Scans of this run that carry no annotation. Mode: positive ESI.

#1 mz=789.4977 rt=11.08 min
(133.0842 0.06); (239.2393 0.05); (251.0451 0.05); (283.2652 1.00); (284.2693 0.20); (295.0708 0.05); (309.2816 0.08); (311.2964 0.08); (339.1002 0.07); (383.1283 0.07)
(789.4964 0.55)

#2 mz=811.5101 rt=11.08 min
(89.0608 0.04); (133.0878 0.07); (255.2343 0.05); (283.2649 1.00); (284.2673 0.18); (295.0694 0.05); (309.2823 0.14); (310.2871 0.05); (311.2964 0.06); (811.5088 0.54)

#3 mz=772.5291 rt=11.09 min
(109.1023 0.05); (133.0854 0.07); (243.1266 0.04); (255.2376 0.09); (283.2650 1.00); (284.2663 0.17); (311.2935 0.07); (768.9915 0.18); (769.4786 0.11); (769.9908 0.06)

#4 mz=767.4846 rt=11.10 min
(89.0610 0.05); (207.0121 0.05); (239.2389 0.05); (251.0421 0.12); (253.0422 0.08); (255.2319 0.10); (283.2644 1.00); (284.2682 0.16); (295.0735 0.09); (309.2792 0.06)
(339.1022 0.08); (383.1216 0.08); (648.3689 0.04); (767.4856 0.63)

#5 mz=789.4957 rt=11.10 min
(95.0912 0.05); (133.0856 0.06); (177.1133 0.06); (251.0460 0.06); (255.2337 0.09); (283.2649 1.00); (284.2698 0.22); (295.0669 0.08); (309.2762 0.09); (311.2975 0.05)
(339.1036 0.06); (341.0916 0.04); (789.4951 0.59)

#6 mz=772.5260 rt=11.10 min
(133.0859 0.05); (239.2387 0.07); (255.2298 0.09); (283.2660 1.00); (284.2710 0.29); (309.2798 0.07); (311.2993 0.08); (756.4562 0.05); (768.4945 0.04); (768.9832 0.17)
(769.4883 0.15); (769.9788 0.06); (770.4908 0.06)

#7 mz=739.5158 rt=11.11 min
(89.0601 0.05); (97.1007 0.04); (133.0853 0.07); (255.2314 0.05); (283.2641 1.00); (284.2677 0.14); (309.2835 0.05); (736.4388 0.05)

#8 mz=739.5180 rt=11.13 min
(89.0617 0.08); (177.1128 0.05); (255.2380 0.11); (283.2644 1.00); (284.2710 0.26); (285.2775 0.05); (311.3027 0.06); (419.2284 0.05); (736.4741 0.05)

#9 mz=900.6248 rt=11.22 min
(81.0721 0.08); (89.0602 0.11); (133.0873 0.18); (177.1166 0.09); (243.1216 0.08); (269.2508 0.25); (270.2519 0.06); (283.2655 1.00); (284.2675 0.23); (297.2806 0.96)
(298.2852 0.15); (309.2822 0.32); (310.2810 0.10); (311.2971 0.34); (312.2976 0.09); (419.2315 0.06); (890.5984 0.06); (897.3139 0.06); (897.5884 0.18); (898.0706 0.14)
(898.5821 0.12); (899.0900 0.14)

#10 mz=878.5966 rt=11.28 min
(133.0872 0.27); (177.1143 0.17); (269.2471 0.39); (283.2653 0.96); (284.2670 0.29); (297.2806 1.00); (298.2831 0.20); (309.2780 0.18); (310.2924 0.07); (311.2959 0.56)
(312.3046 0.10); (875.5840 0.08); (876.0787 0.11); (876.5622 0.08); (877.0891 0.08)

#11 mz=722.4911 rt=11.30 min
(439.2046 0.08); (440.2102 0.04); (495.2683 0.63); (496.2729 0.21); (551.3302 1.00); (552.3364 0.38); (553.3335 0.05); (607.3925 0.98); (608.3958 0.41); (609.4050 0.07)
(663.4545 0.84); (664.4610 0.41); (665.4674 0.05); (685.4384 0.35); (686.4396 0.08)

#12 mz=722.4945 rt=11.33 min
(439.2071 0.09); (440.2112 0.04); (495.2701 0.69); (496.2707 0.24); (551.3307 1.00); (552.3363 0.39); (553.3397 0.07); (607.3933 0.91); (608.3956 0.36); (609.3984 0.11)
(663.4572 0.71); (664.4608 0.31); (665.4551 0.11); (685.4406 0.27); (686.4396 0.07)

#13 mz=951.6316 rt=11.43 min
(89.0609 0.06); (133.0863 0.11); (177.1131 0.10); (283.2646 0.89); (284.2688 0.14); (285.2719 0.05); (297.2825 0.04); (311.2966 0.93); (312.3020 0.19); (313.3031 0.05)
(331.1710 0.06); (613.3594 0.04); (863.5704 0.04); (864.0804 0.04); (949.1575 0.07); (949.6171 0.05); (951.6266 1.00)

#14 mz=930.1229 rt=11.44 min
(87.0438 0.04); (89.0611 0.06); (133.0860 0.16); (177.1137 0.10); (283.2644 0.78); (284.2704 0.18); (311.2963 0.86); (312.2993 0.18); (313.3017 0.04); (525.2962 0.04)
(927.6133 0.04); (928.5718 0.04); (930.1124 1.00)

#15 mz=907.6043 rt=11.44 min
(89.0613 0.08); (133.0862 0.12); (199.0976 0.04); (283.2643 0.87); (284.2678 0.17); (311.2970 0.91); (312.2998 0.19); (905.1095 0.05); (905.6125 0.06); (907.5975 1.00)

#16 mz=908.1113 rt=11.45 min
(133.0867 0.15); (177.1149 0.04); (283.2648 0.75); (284.2674 0.20); (285.2731 0.04); (297.2780 0.03); (309.2794 0.04); (311.2967 0.76); (312.3008 0.20); (908.1031 1.00)

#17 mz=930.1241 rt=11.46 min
(89.0606 0.05); (133.0853 0.09); (177.1133 0.04); (283.2644 0.80); (284.2676 0.17); (311.2969 0.73); (312.2996 0.16); (331.1762 0.03); (927.6344 0.04); (928.6058 0.03)
(930.1146 1.00)

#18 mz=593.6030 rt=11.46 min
(282.2818 0.06); (309.3285 0.18); (310.3127 1.00); (311.3156 0.21); (327.3386 0.35); (328.3412 0.08); (593.5981 0.08)

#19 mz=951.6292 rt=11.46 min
(89.0608 0.05); (133.0873 0.09); (283.2654 0.82); (284.2675 0.17); (311.2967 0.81); (312.3005 0.18); (949.1445 0.06); (949.6508 0.04); (951.6226 1.00)

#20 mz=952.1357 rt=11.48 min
(89.0607 0.04); (133.0863 0.13); (177.1138 0.05); (283.2651 0.73); (284.2685 0.14); (285.2721 0.03); (287.1512 0.03); (311.2954 0.70); (312.2997 0.17); (313.3056 0.03)
(949.6484 0.05); (952.1278 1.00)

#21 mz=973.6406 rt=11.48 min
(89.0607 0.05); (133.0869 0.09); (177.1135 0.05); (283.2653 0.93); (284.2690 0.17); (311.2961 0.86); (312.3006 0.19); (886.0833 0.05); (971.6597 0.06); (973.6382 1.00)

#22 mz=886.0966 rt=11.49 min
(89.0609 0.04); (133.0867 0.10); (177.1129 0.04); (283.2657 0.79); (284.2682 0.18); (311.2964 0.72); (312.3001 0.22); (883.6110 0.05); (886.0875 1.00)

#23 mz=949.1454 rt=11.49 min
(89.0590 0.05); (133.0854 0.14); (177.1156 0.07); (283.2656 0.88); (284.2676 0.18); (311.2967 1.00); (312.2997 0.21); (863.5798 0.04); (864.0665 0.04); (949.1438 0.08)

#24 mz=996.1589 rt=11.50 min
(133.0865 0.10); (177.1124 0.05); (283.2654 0.88); (284.2683 0.18); (309.2805 0.04); (311.2966 0.81); (312.2993 0.26); (908.5938 0.05); (993.6628 0.05); (996.1531 1.00)

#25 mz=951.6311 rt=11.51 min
(89.0600 0.05); (133.0880 0.12); (283.2650 0.89); (284.2683 0.17); (285.2697 0.04); (311.2962 0.81); (312.3004 0.20); (331.1779 0.04); (525.2913 0.04); (949.1472 0.05)
(951.6250 1.00)

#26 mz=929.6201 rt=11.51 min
(133.0858 0.11); (177.1120 0.05); (283.2652 0.77); (284.2665 0.13); (311.2968 0.69); (312.2987 0.19); (929.6132 1.00)

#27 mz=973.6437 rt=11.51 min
(133.0871 0.09); (177.1157 0.07); (283.2653 0.78); (284.2679 0.20); (311.2965 0.84); (312.2999 0.22); (525.2939 0.04); (886.0863 0.04); (971.1627 0.05); (971.6625 0.04)
(973.6388 1.00)

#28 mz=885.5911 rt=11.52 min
(133.0868 0.09); (177.1153 0.04); (283.2649 0.93); (284.2672 0.15); (311.2968 0.79); (312.2984 0.17); (885.5837 1.00)

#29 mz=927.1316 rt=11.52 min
(133.0865 0.13); (177.1139 0.05); (283.2644 1.00); (284.2679 0.18); (311.2961 0.95); (312.2996 0.24); (331.1760 0.05); (927.1384 0.05)

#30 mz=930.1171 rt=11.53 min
(89.0611 0.04); (133.0865 0.13); (177.1149 0.05); (283.2648 0.76); (284.2681 0.18); (311.2958 0.78); (312.3009 0.18); (313.3053 0.04); (930.1141 1.00)

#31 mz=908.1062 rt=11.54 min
(89.0609 0.04); (133.0876 0.10); (177.1137 0.06); (283.2654 0.79); (284.2693 0.16); (311.2966 0.77); (312.3004 0.15); (908.1019 1.00)

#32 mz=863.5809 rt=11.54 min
(89.0630 0.04); (133.0864 0.11); (177.1122 0.04); (283.2650 0.74); (284.2695 0.18); (311.2956 0.87); (312.3002 0.17); (863.5731 1.00)

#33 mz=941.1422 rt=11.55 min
(89.0608 0.07); (133.0861 0.08); (177.1104 0.05); (283.2648 0.97); (284.2692 0.23); (311.2960 1.00); (312.2982 0.24); (481.2616 0.04); (937.0936 0.08); (937.5898 0.12)
(938.0875 0.09); (938.5914 0.06)

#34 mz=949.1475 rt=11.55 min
(89.0613 0.05); (133.0865 0.17); (177.1132 0.06); (283.2650 0.99); (284.2679 0.16); (311.2966 1.00); (312.2998 0.22); (949.1418 0.05)

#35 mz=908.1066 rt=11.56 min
(89.0605 0.05); (133.0871 0.11); (177.1132 0.05); (283.2641 0.78); (284.2677 0.19); (311.2962 0.82); (312.2987 0.15); (908.1003 1.00)

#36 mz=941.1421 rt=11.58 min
(89.0603 0.05); (133.0860 0.13); (177.1125 0.08); (283.2651 0.96); (284.2689 0.22); (311.2968 1.00); (312.2990 0.23); (937.0908 0.08); (937.5879 0.14); (938.0937 0.08)
(938.5966 0.05)

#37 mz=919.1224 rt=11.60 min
(133.0862 0.12); (177.1121 0.05); (283.2648 1.00); (284.2687 0.17); (305.1573 0.04); (311.2960 0.94); (312.3004 0.22); (481.2647 0.04); (915.0817 0.04); (915.5836 0.11)
(916.0820 0.08); (916.5858 0.05)

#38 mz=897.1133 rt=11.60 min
(89.0590 0.05); (133.0867 0.13); (177.1136 0.06); (283.2646 0.96); (284.2688 0.18); (311.2967 1.00); (312.3001 0.20); (481.2623 0.04); (525.2903 0.04); (893.0626 0.05)
(893.5640 0.10); (894.0668 0.07)

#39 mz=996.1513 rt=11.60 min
(133.0858 0.12); (177.1138 0.06); (283.2648 0.70); (284.2667 0.20); (309.2810 0.04); (311.2967 0.80); (312.2997 0.17); (569.3148 0.04); (993.1785 0.04); (994.1774 0.04)
(996.1517 1.00)

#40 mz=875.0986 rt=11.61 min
(133.0860 0.08); (283.2645 1.00); (284.2677 0.23); (311.2965 0.96); (312.2980 0.24); (871.0708 0.04); (871.5536 0.08); (872.0519 0.10); (872.5490 0.05)

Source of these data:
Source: Leptospira
Acquired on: maXis
This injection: medium: medium with vitamin B12; method: C18 LC-MS/MS positive mode, maXis; strain: Paris
Study: Leptospira-media-test
